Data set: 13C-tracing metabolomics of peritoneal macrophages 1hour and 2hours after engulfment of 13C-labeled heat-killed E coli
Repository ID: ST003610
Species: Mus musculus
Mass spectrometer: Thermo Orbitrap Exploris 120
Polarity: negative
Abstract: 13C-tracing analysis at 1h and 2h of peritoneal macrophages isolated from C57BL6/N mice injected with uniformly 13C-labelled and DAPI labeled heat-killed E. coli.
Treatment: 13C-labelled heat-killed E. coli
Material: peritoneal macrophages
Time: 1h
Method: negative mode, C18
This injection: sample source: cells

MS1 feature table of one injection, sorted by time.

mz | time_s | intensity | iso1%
128.035 | 169 | 1.2e5 | -
673.965 | 169 | 1.2e5 | -
725.996 | 169 | 1.1e5 | -
808.514 | 169 | 3.5e5 | -
783.501 | 169 | 3.4e5 | -
764.523 | 169 | 1.5e5 | -
818.591 | 169 | 1.5e5 | -
821.567 | 169 | 1.3e5 | -
337.205 | 169 | 1.3e5 | -
527.254 | 169 | 1.2e5 | -
575.249 | 169 | 1.1e5 | -
285.083 | 169 | 9.1e4 | -
571.513 | 169 | 7.4e5 | 47
685.461 | 169 | 1.7e5 | 48
536.406 | 169 | 1.3e5 | -
649.519 | 169 | 1.3e5 | -
161.914 | 169 | 1.2e5 | -
389.293 | 169 | 5.4e5 | 17
792.555 | 169 | 2.1e5 | -
678.454 | 169 | 1.2e5 | -
779.576 | 169 | 1.2e5 | -
782.498 | 170 | 8.9e5 | -
365.279 | 170 | 6.2e5 | -
776.555 | 170 | 3.1e5 | -
840.568 | 170 | 2.6e5 | -
818.548 | 170 | 2.3e5 | -
80.167 | 170 | 2.2e5 | -
714.508 | 170 | 2.0e5 | -
368.248 | 170 | 1.5e5 | -
725.494 | 170 | 1.3e5 | -
768.551 | 170 | 1.3e5 | -
158.912 | 170 | 1.2e5 | -
91.816 | 170 | 1.1e5 | -
523.341 | 170 | 1.1e5 | -
680.473 | 170 | 9.8e4 | -
763.533 | 170 | 9.7e4 | -
83.058 | 170 | 9.3e5 | -
341.225 | 170 | 6.9e5 | 27
635.544 | 170 | 6.0e5 | 39
156.945 | 170 | 2.3e5 | -
149.995 | 170 | 1.3e5 | -
135.902 | 170 | 1.2e5 | -
121.016 | 170 | 9.9e4 | -
743.543 | 170 | 2.5e5 | -
248.582 | 170 | 1.7e5 | -
737.557 | 170 | 1.5e5 | -
740.522 | 170 | 1.5e5 | -
680.973 | 170 | 1.4e5 | -
417.172 | 170 | 9.2e4 | -
763.572 | 171 | 3.9e5 | 36
681.551 | 171 | 1.9e5 | -
417.278 | 171 | 1.8e5 | -
127.341 | 171 | 1.5e5 | -
255.088 | 171 | 1.0e5 | -
504.954 | 171 | 9.3e4 | -
83.170 | 171 | 5.0e5 | -
648.308 | 171 | 1.4e5 | -
72.993 | 171 | 1.2e5 | -
186.881 | 171 | 9.3e4 | -
847.444 | 171 | 5.1e5 | 44
761.563 | 171 | 2.4e5 | -
809.516 | 171 | 2.0e5 | -
805.477 | 171 | 1.3e5 | -
611.330 | 171 | 1.3e5 | -
178.067 | 171 | 1.1e5 | -
315.254 | 171 | 1.1e5 | -
311.296 | 171 | 2.9e5 | -
369.267 | 172 | 5.9e5 | -
116.931 | 172 | 2.9e5 | -
180.034 | 172 | 1.5e5 | -
91.816 | 172 | 1.1e5 | -
173.046 | 172 | 1.0e5 | -
481.115 | 172 | 9.2e4 | -
389.326 | 172 | 2.8e5 | -
587.356 | 172 | 2.5e5 | -
125.900 | 172 | 1.5e5 | -
97.328 | 172 | 1.5e5 | -
135.042 | 172 | 1.5e5 | -
819.551 | 172 | 1.3e5 | -
393.277 | 172 | 1.3e5 | -
764.523 | 172 | 1.3e5 | -
519.258 | 172 | 1.2e5 | -
777.547 | 172 | 1.2e5 | -
597.528 | 172 | 1.2e5 | -
581.401 | 172 | 9.4e4 | -
267.233 | 172 | 4.4e5 | 16
365.286 | 172 | 2.3e5 | -
85.949 | 172 | 1.9e5 | -
458.260 | 172 | 1.2e5 | -
793.557 | 172 | 1.2e5 | -
802.568 | 172 | 1.2e5 | -
443.233 | 172 | 1.1e5 | -
389.333 | 172 | 1.1e5 | -
284.268 | 172 | 1.1e5 | -
613.560 | 172 | 1.1e5 | -
671.950 | 172 | 1.1e5 | -
439.301 | 172 | 1.0e5 | -
415.307 | 172 | 3.5e5 | -
389.293 | 172 | 3.1e5 | -
367.246 | 172 | 3.0e5 | 28
444.262 | 172 | 2.1e5 | -
939.597 | 172 | 1.5e5 | -
762.585 | 172 | 9.2e4 | -
776.544 | 173 | 3.1e5 | -
740.539 | 173 | 1.3e5 | -
698.972 | 173 | 1.3e5 | -
100.934 | 173 | 1.3e5 | -
341.168 | 173 | 1.0e5 | -
556.318 | 173 | 9.0e4 | -
365.289 | 173 | 2.0e5 | -
309.174 | 173 | 1.4e5 | -
148.994 | 173 | 9.6e4 | -
253.217 | 173 | 1.8e5 | -
97.328 | 173 | 1.6e5 | -
759.503 | 173 | 1.1e5 | -
112.015 | 173 | 9.0e4 | -
365.253 | 174 | 7.2e5 | -
134.897 | 174 | 3.9e5 | -
389.296 | 174 | 2.9e5 | -
648.309 | 174 | 1.6e5 | -
725.493 | 174 | 1.1e5 | -
369.268 | 174 | 7.4e5 | -
367.256 | 174 | 4.4e5 | -
351.231 | 174 | 1.6e5 | -
673.464 | 174 | 1.1e5 | -
389.326 | 174 | 2.8e5 | -
680.472 | 174 | 1.4e5 | -
97.328 | 174 | 1.2e5 | -
91.816 | 174 | 1.2e5 | -
101.024 | 174 | 1.1e5 | -
116.926 | 174 | 2.7e5 | -
488.271 | 174 | 2.6e5 | -
681.553 | 174 | 1.4e5 | -
785.510 | 174 | 9.0e4 | -
547.235 | 175 | 1.3e5 | -
298.156 | 175 | 1.3e5 | -
726.545 | 175 | 1.1e5 | -
389.288 | 175 | 1.4e5 | -
341.225 | 175 | 1.3e5 | -
305.249 | 175 | 3.5e5 | -
307.195 | 175 | 1.0e5 | -
513.303 | 175 | 9.8e4 | -
695.466 | 175 | 3.0e5 | -
91.317 | 175 | 2.9e5 | -
284.290 | 175 | 2.1e5 | -
147.959 | 175 | 1.3e5 | -
185.075 | 175 | 1.2e5 | -
501.230 | 175 | 9.5e4 | -
661.560 | 176 | 6.9e5 | 45
365.280 | 176 | 5.8e5 | -
427.252 | 176 | 1.9e5 | -
95.952 | 176 | 1.2e5 | -
365.278 | 176 | 5.6e5 | -
800.554 | 176 | 2.2e5 | -
471.274 | 176 | 1.8e5 | -
684.456 | 176 | 1.4e5 | -
649.518 | 176 | 1.3e5 | -
398.258 | 176 | 1.0e5 | -
724.519 | 176 | 3.8e5 | -
790.540 | 176 | 1.8e5 | -
686.470 | 176 | 1.6e5 | -
735.981 | 176 | 1.2e5 | -
337.312 | 176 | 9.0e4 | -
509.384 | 177 | 3.0e5 | -
444.262 | 177 | 2.2e5 | -
127.341 | 177 | 1.7e5 | -
701.533 | 177 | 1.4e5 | -
617.482 | 177 | 1.4e5 | -
80.280 | 177 | 1.3e5 | -
523.341 | 177 | 1.1e5 | -
86.173 | 177 | 9.0e4 | -
799.549 | 177 | 4.3e5 | -
458.261 | 177 | 2.0e5 | -
866.574 | 177 | 1.5e5 | -
696.469 | 177 | 1.4e5 | -
781.571 | 177 | 1.2e5 | -
389.292 | 177 | 2.6e5 | -
65.014 | 177 | 1.4e5 | -
736.529 | 177 | 1.3e5 | -
773.634 | 177 | 1.0e5 | -
551.363 | 177 | 9.1e4 | -
80.917 | 177 | 5.6e5 | -
389.325 | 177 | 2.5e5 | -
365.250 | 178 | 5.7e5 | -
91.317 | 178 | 3.0e5 | -
778.555 | 178 | 1.4e5 | -
721.482 | 178 | 1.4e5 | -
365.237 | 178 | 1.1e5 | -
393.296 | 178 | 8.5e5 | -
823.441 | 178 | 1.5e5 | -
793.557 | 178 | 1.3e5 | -
766.517 | 178 | 1.0e5 | -
795.573 | 178 | 9.5e4 | -
365.240 | 178 | 1.1e5 | -
97.328 | 178 | 1.1e5 | -
828.569 | 178 | 1.1e5 | -
763.511 | 178 | 1.0e5 | -
83.025 | 178 | 1.7e5 | -
602.357 | 178 | 1.5e5 | -
338.237 | 178 | 9.3e4 | -
